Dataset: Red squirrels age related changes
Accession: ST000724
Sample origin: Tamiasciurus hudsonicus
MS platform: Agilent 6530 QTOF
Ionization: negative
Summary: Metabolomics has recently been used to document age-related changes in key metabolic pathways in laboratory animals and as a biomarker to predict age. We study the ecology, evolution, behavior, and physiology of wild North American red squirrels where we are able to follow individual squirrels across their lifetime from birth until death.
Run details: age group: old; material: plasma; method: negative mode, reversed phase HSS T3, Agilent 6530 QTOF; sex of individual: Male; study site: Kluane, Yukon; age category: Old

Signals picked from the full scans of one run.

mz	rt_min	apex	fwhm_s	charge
289.038	7.93	4.5e3	6	1
336.109	7.93	1.9e3	6	1
475.160	7.93	2.5e3	5	1
353.041	7.98	3.2e3	6	1
257.819	7.98	2.4e3	67	-
591.173	7.99	2.9e3	5	1
331.059	7.99	2.4e3	5	-
363.069	8.00	8.7e3	6	1
165.055	8.03	5.8e3	6	1
515.752	8.03	2.6e3	4	2
301.079	8.03	1.7e3	6	-
193.997	8.05	3.9e3	76	2
173.081	8.06	1.8e3	11	-
281.071	8.08	3.1e3	4	1
387.166	8.10	6.6e3	7	1
313.081	8.10	5.9e3	6	-
343.139	8.10	4.5e3	9	1
491.190	8.10	1.9e3	5	1
281.074	8.11	2.7e3	7	-
180.973	8.13	1.8e3	42	-
163.040	8.17	3.7e3	7	-
215.032	8.17	1.8e3	44	-
207.051	8.19	2.8e3	174	-
203.128	8.19	2.1e3	6	-
205.839	8.19	1.9e3	78	-
197.022	8.21	2.6e3	21	-
164.928	8.22	1.7e3	68	-
207.836	8.23	1.9e3	62	-
304.113	8.23	1.7e3	4	-
529.264	8.23	2.1e3	7	1
273.007	8.24	5.1e3	8	1
283.089	8.27	1.7e3	5	-
309.044	8.28	2.3e3	6	-
605.191	8.28	1.8e3	6	1
259.118	8.33	6.3e3	6	1
194.984	8.33	2.2e3	5	-
545.259	8.33	2.0e3	6	-
371.097	8.33	1.9e3	31	1
297.038	8.38	5.5e3	9	1
138.027	8.38	2.8e3	12	-
205.012	8.38	1.8e3	12	-
194.986	8.39	2.3e3	13	-
202.108	8.40	7.2e3	8	-
375.165	8.40	2.5e3	9	1
535.182	8.42	3.1e3	5	1
145.086	8.43	1.1e4	7	1
307.139	8.44	3.8e3	6	1
195.062	8.44	2.5e3	8	-
407.067	8.46	2.7e3	9	-
283.086	8.47	2.7e3	6	1
229.017	8.48	3.1e3	7	-
174.956	8.49	6.5e3	217	-
529.266	8.51	8.6e3	5	1
291.180	8.51	3.1e3	5	1
219.124	8.51	1.6e3	5	-
175.024	8.53	3.8e3	44	-
227.128	8.53	2.6e3	6	1
377.181	8.53	2.6e3	5	1
608.785	8.54	5.3e3	4	2
201.109	8.54	1.9e3	6	-
304.118	8.57	2.0e3	5	-
171.066	8.57	1.8e3	9	-
489.101	8.58	2.2e3	4	-
375.158	8.58	2.0e3	3	-
471.071	8.59	2.4e3	2	-
243.078	8.59	1.8e3	5	-
481.109	8.60	3.9e3	3	1
789.237	8.60	2.4e3	3	-
244.118	8.60	2.1e3	7	-
783.177	8.60	1.9e3	11	1
771.218	8.60	1.8e3	9	1
565.987	8.60	1.7e3	3	1
414.125	8.61	7.9e3	10	-
475.092	8.61	3.8e3	11	-
782.218	8.61	2.0e3	5	-
818.140	8.63	8.9e3	8	1
817.144	8.63	5.5e3	8	-
751.260	8.63	4.1e3	5	1
594.233	8.63	2.0e3	5	1
408.130	8.63	2.0e3	7	-
773.240	8.64	2.9e3	6	1
221.132	8.64	2.8e3	6	-
239.144	8.65	9.3e3	6	1
391.140	8.65	4.8e3	7	-
143.086	8.65	4.6e3	6	-
443.109	8.65	2.6e3	7	1
283.131	8.66	3.5e3	5	1
779.247	8.66	1.8e3	8	1
521.240	8.67	5.8e3	5	1
175.097	8.68	5.4e3	8	1
509.971	8.68	4.9e3	8	-
506.981	8.68	3.6e3	7	-
820.141	8.68	2.5e3	8	-
491.062	8.69	1.7e3	8	-
403.093	8.70	1.0e4	6	1
481.109	8.71	3.9e3	5	1
781.207	8.71	3.8e3	8	-
547.254	8.71	1.8e3	5	-
565.988	8.72	1.6e3	6	1
245.139	8.73	4.7e3	4	1
471.009	8.73	4.7e3	13	1
550.208	8.74	9.4e3	5	1
201.112	8.74	7.9e3	6	1
287.023	8.74	5.3e3	11	1
572.191	8.74	2.2e3	5	-
272.054	8.75	5.7e3	5	-
160.077	8.75	2.1e3	5	-
240.043	8.76	2.7e3	5	-
262.026	8.77	2.2e3	5	-
257.011	8.78	2.1e3	11	-
439.107	8.78	2.0e3	6	-
377.181	8.81	5.6e3	7	1
162.839	8.82	6.1e3	17	-
473.106	8.83	9.2e3	5	1
811.244	8.83	3.4e3	4	1
164.836	8.83	2.0e3	12	-
833.227	8.83	1.7e3	4	1
463.077	8.83	4.6e3	5	1
535.180	8.83	3.0e3	5	1
145.086	8.84	1.9e3	9	-
541.229	8.85	2.8e3	7	1
385.114	8.86	4.7e3	8	1
219.123	8.86	3.5e3	5	1
217.108	8.86	1.9e3	9	-
143.071	8.87	4.1e3	9	1
236.093	8.89	1.0e4	5	1
291.181	8.91	3.0e3	5	1
359.128	8.92	1.8e3	6	-
140.986	8.93	3.2e3	383	-
529.265	8.93	6.3e3	6	1
164.927	8.94	1.8e3	17	-
325.093	8.97	5.5e3	5	-
531.280	8.97	1.8e3	6	1
248.091	8.98	2.5e3	6	-
197.023	8.98	2.2e3	16	-
339.056	8.99	1.8e3	14	1
184.097	9.00	2.1e3	4	-
539.214	9.01	3.2e3	9	-
717.288	9.06	7.7e3	4	1
483.125	9.06	2.7e3	6	1
785.216	9.07	2.8e3	5	1
775.256	9.08	4.1e3	4	1
509.990	9.08	2.6e3	5	1
477.108	9.08	2.3e3	6	1
474.104	9.08	2.0e3	5	-
820.172	9.08	1.8e3	4	1
473.023	9.08	6.5e3	5	1
507.993	9.08	2.6e3	5	-
811.246	9.08	2.4e3	4	1
568.003	9.08	1.7e3	5	1
473.102	9.09	8.5e3	6	1
463.077	9.09	3.8e3	5	1
833.226	9.09	1.7e3	4	1
617.315	9.10	4.3e3	4	1
427.102	9.10	3.0e3	5	1
227.128	9.17	2.4e3	6	1
134.866	9.18	2.2e3	207	-
262.075	9.18	5.2e3	6	-
543.244	9.18	2.3e3	12	1
603.176	9.23	8.9e3	6	1
301.086	9.24	2.7e3	6	2
361.098	9.26	1.7e3	8	-
525.235	9.27	8.5e3	6	1
363.182	9.28	1.7e3	4	-
256.119	9.28	3.4e3	6	-
181.054	9.28	2.8e3	6	-
375.131	9.30	5.0e3	6	1
503.116	9.30	1.7e3	6	-
597.253	9.33	3.9e3	6	1
399.133	9.33	2.6e3	4	1
587.225	9.33	1.8e3	6	1
213.021	9.36	1.8e3	7	-
751.332	9.40	2.1e3	5	2
297.098	9.41	1.1e4	6	1
298.099	9.43	1.7e3	5	-
597.252	9.50	2.5e3	5	1
215.128	9.50	2.0e3	5	-
429.159	9.53	2.1e3	9	-
391.102	9.54	3.8e3	7	1
345.134	9.54	2.2e3	4	1
401.168	9.63	7.9e3	7	1
265.075	9.64	6.9e3	7	1
525.235	9.64	1.0e4	6	1
345.153	9.64	6.2e3	5	1
185.081	9.64	1.7e3	6	-
804.851	9.67	2.4e3	5	2
605.190	9.68	5.3e3	7	1
302.093	9.68	1.8e3	5	1
531.282	9.69	5.7e3	5	1
164.836	9.71	2.1e3	12	-
513.138	9.72	3.5e3	6	1
754.327	9.73	4.1e3	5	2
541.229	9.74	1.9e3	9	1
189.112	9.75	2.0e3	6	1
469.082	9.78	2.0e3	6	-
355.104	9.79	2.6e3	5	-
242.140	9.79	1.8e3	5	-
306.138	9.80	1.8e3	7	-
535.182	9.85	4.1e3	4	1
217.108	9.85	1.9e3	8	-
